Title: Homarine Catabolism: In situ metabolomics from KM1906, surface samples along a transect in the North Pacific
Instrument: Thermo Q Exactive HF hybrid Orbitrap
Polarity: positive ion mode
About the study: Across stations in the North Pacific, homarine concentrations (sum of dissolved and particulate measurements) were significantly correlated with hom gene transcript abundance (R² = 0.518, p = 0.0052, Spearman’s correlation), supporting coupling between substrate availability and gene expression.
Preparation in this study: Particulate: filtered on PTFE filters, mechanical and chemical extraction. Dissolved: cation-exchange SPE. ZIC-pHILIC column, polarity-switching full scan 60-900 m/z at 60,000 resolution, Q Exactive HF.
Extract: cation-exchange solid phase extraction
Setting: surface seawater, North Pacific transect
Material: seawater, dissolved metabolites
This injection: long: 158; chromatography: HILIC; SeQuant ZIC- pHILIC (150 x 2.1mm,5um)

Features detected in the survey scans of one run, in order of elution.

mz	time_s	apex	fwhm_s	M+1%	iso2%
85.051	925	5.4e4	24	-	-
136.062	925	2.1e4	47	-	-
277.098	925	1.6e4	48	-	-
144.081	926	2.0e4	23	-	-
186.185	926	1.8e4	278	-	-
108.045	926	1.6e4	20	-	-
84.081	926	1.5e4	26	-	-
210.196	926	1.5e4	27	-	-
494.938	926	1.5e4	22	-	-
97.085	926	1.5e4	23	-	-
518.901	927	3.8e4	91	-	-
501.888	927	1.9e4	89	-	-
241.003	927	1.8e4	40	-	-
213.077	927	1.6e4	22	-	-
73.040	928	1.9e4	48	-	-
460.854	928	1.6e4	28	-	-
255.116	928	1.5e4	8	-	-
284.295	928	1.5e4	43	-	-
476.891	930	2.7e4	153	-	-
110.060	930	1.9e4	77	-	-
678.827	932	1.8e4	74	-	-
227.464	932	1.5e4	13	-	-
99.067	933	2.3e4	191	-	-
547.916	933	2.2e4	122	-	-
158.118	933	1.8e4	16	-	-
105.070	933	1.9e4	114	-	-
124.097	934	1.6e4	182	-	-
127.087	935	1.9e4	111	-	-
178.123	935	1.7e4	76	-	-
477.869	935	1.5e4	7	-	-
172.097	935	1.5e4	26	-	-
401.887	936	6.0e4	184	-	-
313.983	936	4.6e4	174	-	-
77.039	936	3.4e4	23	-	-
393.958	936	2.9e4	118	-	-
165.068	936	1.7e4	28	-	-
656.845	938	2.1e4	138	-	-
161.065	938	1.7e4	16	-	-
101.035	938	1.6e4	40	-	-
73.077	938	1.6e4	16	-	-
